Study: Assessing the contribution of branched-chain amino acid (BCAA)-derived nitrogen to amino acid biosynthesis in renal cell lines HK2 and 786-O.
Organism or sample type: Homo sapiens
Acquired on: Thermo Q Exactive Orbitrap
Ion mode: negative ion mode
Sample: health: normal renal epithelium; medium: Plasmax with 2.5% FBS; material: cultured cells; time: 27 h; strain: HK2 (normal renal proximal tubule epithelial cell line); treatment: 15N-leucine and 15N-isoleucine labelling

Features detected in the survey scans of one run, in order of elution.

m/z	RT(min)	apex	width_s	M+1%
346.055	10.47	3.1e5	15	-
306.047	10.47	2.9e5	9	-
273.092	10.47	2.4e5	12	-
114.936	10.47	2.2e5	69	-
196.866	10.47	2.0e5	28	-
387.999	10.47	2.0e5	11	-
295.093	10.47	1.3e5	6	-
245.077	10.47	1.3e5	7	-
173.045	10.47	1.2e5	11	-
277.048	10.47	1.1e5	9	-
289.062	10.47	8.4e4	5	-
311.167	10.47	7.1e4	10	-
306.052	10.49	5.9e5	16	-
406.000	10.49	5.3e5	10	-
307.054	10.49	4.6e5	14	-
175.024	10.49	3.0e5	11	-
146.023	10.49	2.9e5	13	-
306.011	10.49	2.3e5	10	-
228.098	10.49	2.1e5	13	-
153.532	10.49	2.0e5	6	-
129.540	10.49	1.6e5	11	-
177.033	10.49	1.5e5	14	-
143.044	10.49	1.3e5	10	-
135.540	10.49	8.5e4	14	-
329.053	10.52	6.5e5	18	31
657.123	10.52	4.9e5	12	50
125.900	10.52	4.7e5	5	-
98.024	10.52	3.1e5	347	-
321.087	10.52	3.0e5	21	-
254.078	10.52	2.4e5	13	-
262.086	10.52	2.0e5	9	-
251.164	10.52	1.8e5	220	-
197.056	10.52	1.5e5	11	-
213.185	10.52	1.2e5	10	-
87.055	10.52	1.0e5	10	-
519.073	10.52	8.1e4	19	-
636.139	10.54	6.8e5	12	54
76.521	10.54	6.1e5	11	-
146.036	10.54	3.9e5	16	-
386.002	10.54	2.2e5	9	-
260.088	10.54	1.9e5	9	-
169.065	10.54	1.6e5	5	-
185.056	10.54	1.3e5	9	-
344.031	10.54	7.9e4	12	-
91.996	10.54	6.2e4	19	-
475.110	10.56	6.5e5	11	46
305.044	10.56	5.5e5	18	-
288.065	10.56	4.3e5	12	-
304.060	10.56	3.8e5	19	-
273.085	10.56	3.3e5	16	-
234.978	10.56	2.1e5	13	-
143.046	10.56	1.8e5	8	-
275.087	10.56	1.7e5	11	-
407.000	10.56	1.5e5	11	-
210.087	10.56	1.5e5	10	-
76.770	10.56	1.4e5	13	-
99.055	10.56	8.1e4	7	-
160.007	10.56	7.3e4	11	-
497.092	10.58	4.8e5	14	42
80.965	10.58	3.2e5	92	-
144.066	10.58	2.8e5	15	-
208.020	10.58	2.7e5	21	-
128.029	10.58	2.4e5	7	-
110.985	10.58	2.1e5	7	-
184.001	10.58	1.5e5	8	-
156.012	10.60	2.5e5	608	-
170.045	10.60	2.1e5	10	-
366.043	10.60	1.6e5	13	-
294.095	10.60	1.6e5	13	-
203.000	10.60	1.4e5	9	-
188.052	10.60	1.1e5	14	-
125.900	10.62	5.6e5	20	-
147.036	10.62	5.4e5	9	-
147.029	10.62	4.2e5	43	-
147.037	10.62	4.1e5	13	-
331.045	10.62	2.0e5	11	-
491.075	10.62	1.6e5	11	-
357.133	10.62	7.9e4	15	-
205.048	10.62	7.1e4	11	-
488.160	10.62	6.8e4	12	-
93.018	10.62	5.4e4	9	-
202.003	10.64	5.3e5	16	-
232.058	10.64	4.1e5	10	-
146.033	10.64	3.8e5	5	-
145.997	10.64	3.4e5	11	-
183.970	10.64	3.1e5	16	-
146.095	10.64	3.0e5	10	-
147.061	10.64	2.4e5	10	-
246.967	10.64	1.4e5	17	-
186.025	10.64	1.4e5	11	-
220.146	10.66	5.4e5	609	-
146.059	10.66	4.6e5	11	-
293.098	10.66	4.5e5	14	-
115.040	10.66	2.8e5	488	-
100.040	10.66	1.8e5	8	-
128.030	10.66	1.7e5	11	-
245.970	10.68	6.2e5	14	-
146.055	10.68	5.6e5	14	-
337.062	10.68	4.1e5	16	-
147.059	10.68	1.9e5	15	-
